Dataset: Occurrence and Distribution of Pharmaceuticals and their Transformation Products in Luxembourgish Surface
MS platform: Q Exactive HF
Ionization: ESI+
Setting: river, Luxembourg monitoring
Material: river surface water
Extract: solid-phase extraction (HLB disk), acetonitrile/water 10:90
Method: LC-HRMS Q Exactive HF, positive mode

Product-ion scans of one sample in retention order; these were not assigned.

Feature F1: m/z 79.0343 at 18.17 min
(63.9978,100)
(62.9901,4)
(62.0186,8)
(61.0108,35)

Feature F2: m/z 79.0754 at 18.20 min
(63.9978,100)
(62.9901,4)
(62.0186,8)
(61.0108,35)

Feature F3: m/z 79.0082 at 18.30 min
(63.9979,100)
(62.9901,4)
(62.0187,8)
(61.0108,35)

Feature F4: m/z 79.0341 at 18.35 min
(63.9978,100)
(62.9901,4)
(62.0186,9)
(61.0108,34)

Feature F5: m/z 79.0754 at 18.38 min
(63.9979,100)
(62.9901,4)
(62.0186,8)
(61.0108,34)

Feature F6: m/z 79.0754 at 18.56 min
(63.9979,100)
(62.9901,4)
(62.0186,8)
(61.0108,34)

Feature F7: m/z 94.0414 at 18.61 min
(94.0415,100)
(92.0578,2)
(66.0466,16)
(65.0387,2)
(53.0388,1)

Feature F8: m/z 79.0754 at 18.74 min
(63.9979,100)
(62.9901,4)
(62.0186,8)
(61.0108,34)

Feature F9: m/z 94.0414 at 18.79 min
(94.0415,100)
(92.0577,1)
(66.0466,18)
(65.0388,3)
(55.0181,1)

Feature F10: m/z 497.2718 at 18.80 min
(421.2564,38)
(231.0840,100)
(229.0685,12)

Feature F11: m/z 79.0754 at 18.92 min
(63.9979,100)
(62.9901,4)
(62.0186,8)
(61.0108,35)

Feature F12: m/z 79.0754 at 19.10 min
(63.9979,100)
(62.9901,4)
(62.0187,9)
(61.0108,35)

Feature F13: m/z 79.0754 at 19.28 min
(63.9979,100)
(62.9901,3)
(62.0186,9)
(61.0108,35)

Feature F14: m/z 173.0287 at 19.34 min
(173.0290,29)
(159.0133,100)
(156.9977,6)
(155.0703,4)
(144.9976,11)
(130.9820,9)
(116.9663,5)
(111.0443,3)

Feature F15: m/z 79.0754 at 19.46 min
(63.9979,100)
(62.9901,3)
(62.0186,8)
(61.0108,35)

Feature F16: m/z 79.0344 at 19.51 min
(63.9979,100)
(62.9901,4)
(62.0186,9)
(61.0108,35)

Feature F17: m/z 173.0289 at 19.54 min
(173.0290,28)
(159.0133,100)
(156.9978,6)
(144.9976,10)
(130.9820,8)
(116.9663,5)
(111.0441,3)

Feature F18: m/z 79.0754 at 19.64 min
(63.9979,100)
(62.9901,4)
(62.0187,9)
(61.0109,35)

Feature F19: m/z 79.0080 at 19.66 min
(63.9979,100)
(62.9901,4)
(62.0187,9)
(61.0109,35)

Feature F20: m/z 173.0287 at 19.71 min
(173.0291,27)
(159.0134,100)
(156.9977,6)
(144.9976,10)
(130.9820,9)
(116.9663,6)

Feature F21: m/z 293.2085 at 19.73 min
(293.2094,100)
(275.2003,5)
(240.2684,4)
(209.0412,7)
(198.0423,4)
(149.1332,6)
(142.8289,4)
(133.1009,6)
(127.1119,4)
(126.8407,3)
(123.0243,6)
(107.0858,6)
(95.0858,6)
(83.0859,4)
(74.0159,4)

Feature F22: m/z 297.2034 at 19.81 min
(297.2038,100)
(255.1503,5)
(205.1223,6)
(184.8897,4)
(177.1275,5)
(161.0185,10)
(137.1328,5)
(121.1014,5)
(109.1013,5)
(95.0857,8)
(84.8646,4)
(83.0857,5)
(82.0245,5)
(81.0699,7)
(80.9479,6)
(69.0701,7)
(64.0663,4)
(57.9098,3)

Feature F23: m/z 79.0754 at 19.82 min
(63.9979,100)
(62.9901,4)
(62.0186,9)
(61.0108,35)

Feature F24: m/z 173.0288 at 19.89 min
(173.0291,30)
(159.0133,100)
(156.9977,7)
(144.9977,10)
(130.9820,10)
(116.9663,5)
(111.0442,4)

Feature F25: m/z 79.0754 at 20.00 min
(63.9978,100)
(62.9901,4)
(62.0186,8)
(61.0108,35)

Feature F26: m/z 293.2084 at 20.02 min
(293.2093,100)
(278.2877,4)
(265.0761,4)
(261.1843,9)
(173.1323,4)
(161.1951,4)
(125.8747,4)
(119.0855,6)
(109.1013,7)

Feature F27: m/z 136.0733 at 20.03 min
(136.0758,100)
(81.9534,12)
(72.0139,14)

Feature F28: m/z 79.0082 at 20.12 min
(63.9979,100)
(62.9901,4)
(62.0186,8)
(61.0108,35)

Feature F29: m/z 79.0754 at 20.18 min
(63.9979,100)
(62.9901,4)
(62.0186,8)
(61.0108,35)

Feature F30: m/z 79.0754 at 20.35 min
(63.9979,100)
(62.9901,4)
(62.0186,8)
(61.0108,35)

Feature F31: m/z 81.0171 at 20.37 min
(81.0172,100)
(79.0543,2)
(65.9937,61)
(64.0145,5)
(63.0066,22)

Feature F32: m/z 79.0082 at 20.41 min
(63.9979,100)
(62.9901,4)
(62.0187,9)
(61.0109,35)

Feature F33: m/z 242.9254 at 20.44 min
(215.1068,6)
(197.0899,32)
(184.8892,3)
(180.0633,100)
(106.9507,9)
(105.0337,16)

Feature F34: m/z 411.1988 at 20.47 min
(411.1994,100)
(369.1253,22)
(343.2227,2)
(343.1313,2)
(327.0784,35)
(194.9201,1)
(90.9769,1)
(89.0599,1)
(73.0284,1)

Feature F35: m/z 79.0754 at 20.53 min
(63.9979,100)
(62.9901,4)
(62.0187,8)
(61.0108,35)

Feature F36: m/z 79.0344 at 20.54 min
(63.9979,100)
(62.9901,4)
(62.0187,9)
(61.0108,34)

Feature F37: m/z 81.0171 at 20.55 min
(81.0172,100)
(79.0543,3)
(65.9937,61)
(64.9859,2)
(64.0145,5)
(63.0067,21)

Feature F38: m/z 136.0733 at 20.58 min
(136.0756,100)
(109.0107,21)
(92.8670,17)
(91.0542,19)

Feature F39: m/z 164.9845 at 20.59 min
(151.0455,13)
(150.9692,3)
(137.0297,34)
(136.9898,3)
(133.0347,36)
(132.9584,3)
(123.0806,3)
(122.9741,7)
(119.0856,3)
(119.0191,100)
(109.1013,4)
(105.0035,13)
(104.9635,14)
(101.0085,12)
(90.9480,4)
(86.9930,5)
(68.9823,4)

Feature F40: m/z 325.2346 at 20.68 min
(325.2349,100)
(305.6669,5)
(284.0267,4)
(208.8560,10)
(189.0503,5)
(94.0979,4)
(91.0544,5)
(86.0965,13)

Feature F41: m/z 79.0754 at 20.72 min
(63.9979,100)
(62.9901,4)
(62.0186,9)
(61.0108,35)

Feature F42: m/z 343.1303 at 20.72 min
(343.1314,22)
(272.9684,6)
(240.2322,100)
(194.9201,15)
(193.1328,7)
(111.0434,7)
(99.9033,7)
(98.9059,6)
(89.0738,6)
(62.9819,9)
(52.9306,6)

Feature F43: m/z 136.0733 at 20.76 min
(136.0758,100)
(109.9062,16)
(64.8930,16)

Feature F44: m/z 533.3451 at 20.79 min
(533.3419,100)
(525.4410,2)
(219.1933,2)
(210.1457,2)
(135.0034,2)
(133.9055,2)
(73.0177,2)

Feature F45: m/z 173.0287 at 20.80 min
(173.0291,27)
(159.0134,100)
(156.9978,6)
(144.9977,11)
(130.9821,9)
(116.9663,6)

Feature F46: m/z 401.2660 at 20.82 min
(401.2665,100)
(298.3019,30)
(297.2987,14)
(296.2958,11)
(199.0376,11)
(149.1323,11)
(128.8258,10)
(122.1077,10)
(90.9769,12)
(57.0330,11)

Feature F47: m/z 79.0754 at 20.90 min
(63.9979,100)
(62.9901,4)
(62.0186,9)
(61.0108,35)

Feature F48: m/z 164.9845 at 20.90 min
(151.0452,11)
(150.9692,3)
(137.0297,36)
(133.0347,33)
(122.9743,5)
(119.0858,4)
(119.0191,100)
(118.9797,6)
(118.9622,3)
(105.0035,13)
(104.9633,11)
(101.0086,11)
(86.9929,5)
(68.9823,3)
(62.9819,5)

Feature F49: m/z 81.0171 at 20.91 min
(81.0171,100)
(79.0542,2)
(65.9937,59)
(64.9859,2)
(64.0144,5)
(63.0066,21)

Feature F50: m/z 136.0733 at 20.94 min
(136.0758,100)
(91.0544,21)
(75.0540,15)

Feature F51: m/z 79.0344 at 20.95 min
(63.9979,100)
(62.9901,4)
(62.0186,8)
(61.0108,36)

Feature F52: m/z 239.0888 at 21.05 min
(239.0893,100)
(175.2284,3)
(170.9795,10)
(145.8376,3)
(90.9768,11)
(89.0599,8)
(81.9490,2)
(80.9293,3)
(50.9657,3)

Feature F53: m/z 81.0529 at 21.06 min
(81.0529,100)
(79.0543,2)
(65.9937,32)
(64.9859,1)
(64.0144,3)
(63.0066,12)

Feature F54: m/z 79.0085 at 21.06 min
(63.9979,100)
(62.9901,4)
(62.0186,9)
(61.0108,34)

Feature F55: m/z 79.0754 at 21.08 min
(63.9978,100)
(62.9901,4)
(62.0186,9)
(61.0108,35)

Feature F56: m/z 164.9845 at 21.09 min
(151.0454,10)
(150.9691,3)
(137.0963,4)
(137.0297,26)
(133.0348,37)
(132.9779,3)
(122.9740,5)
(119.0858,3)
(119.0191,100)
(118.9795,4)
(105.0035,14)
(104.9635,10)
(101.0084,12)
(86.9928,7)
(62.9818,5)

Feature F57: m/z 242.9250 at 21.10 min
(215.1070,6)
(197.0894,25)
(180.0633,100)
(133.9539,4)
(120.9255,4)
(106.9508,25)
(105.0336,14)
(93.9617,4)

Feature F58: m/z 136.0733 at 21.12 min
(136.1124,17)
(136.0755,8)
(136.0620,41)
(136.0218,100)

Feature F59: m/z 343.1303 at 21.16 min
(343.1328,8)
(305.6833,6)
(240.2323,100)
(201.0194,6)
(194.9198,13)
(178.9461,6)
(158.9588,6)
(62.9819,10)

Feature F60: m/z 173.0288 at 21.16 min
(173.0290,29)
(159.0133,100)
(156.9976,7)
(144.9976,11)
(130.9820,10)
(116.9663,5)

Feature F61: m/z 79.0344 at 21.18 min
(63.9978,100)
(62.9901,4)
(62.0186,9)
(61.0108,35)

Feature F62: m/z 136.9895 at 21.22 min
(68.9643,100)

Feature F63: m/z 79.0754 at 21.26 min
(63.9978,100)
(62.9901,4)
(62.0186,9)
(61.0108,35)

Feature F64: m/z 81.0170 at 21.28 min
(81.0172,100)
(79.0543,2)
(65.9937,62)
(64.9859,2)
(64.0144,5)
(63.0066,22)

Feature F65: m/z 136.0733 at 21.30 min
(136.0755,100)
(114.1418,17)
(111.9483,19)

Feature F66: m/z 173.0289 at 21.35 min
(173.0291,31)
(159.0133,100)
(156.9977,6)
(144.9976,11)
(130.9820,9)
(116.9664,6)

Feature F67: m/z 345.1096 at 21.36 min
(313.1756,25)
(273.1667,100)
(156.8450,21)
(152.0190,22)
(151.0559,21)
(126.9935,17)
(120.0246,20)
(69.9445,19)
(62.9819,46)

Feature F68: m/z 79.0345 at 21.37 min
(63.9978,100)
(62.9901,4)
(62.0186,8)
(61.0108,34)

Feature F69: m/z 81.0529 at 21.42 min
(81.0529,100)
(79.0543,2)
(65.9937,42)
(64.9858,2)
(64.0144,4)
(63.0066,15)

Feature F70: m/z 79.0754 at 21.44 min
(63.9978,100)
(62.9901,4)
(62.0186,8)
(61.0108,35)

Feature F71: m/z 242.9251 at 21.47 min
(215.1077,3)
(197.0894,28)
(180.0633,100)
(106.9508,12)
(105.0336,7)

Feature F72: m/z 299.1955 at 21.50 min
(299.1960,100)
(255.1331,6)
(176.1110,2)
(162.9974,2)
(90.9769,2)
(85.1015,2)
(80.9481,2)
(63.0599,2)
(57.0701,2)
(51.9826,2)

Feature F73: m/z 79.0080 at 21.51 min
(63.9979,100)
(62.9901,4)
(62.0186,9)
(61.0108,34)

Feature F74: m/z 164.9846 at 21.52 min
(151.0454,12)
(150.9690,5)
(137.0961,3)
(137.0297,37)
(133.0348,40)
(122.9739,6)
(119.0191,100)
(118.9797,7)
(109.1010,3)
(105.0036,13)
(104.9635,10)
(101.0085,12)
(68.9822,4)
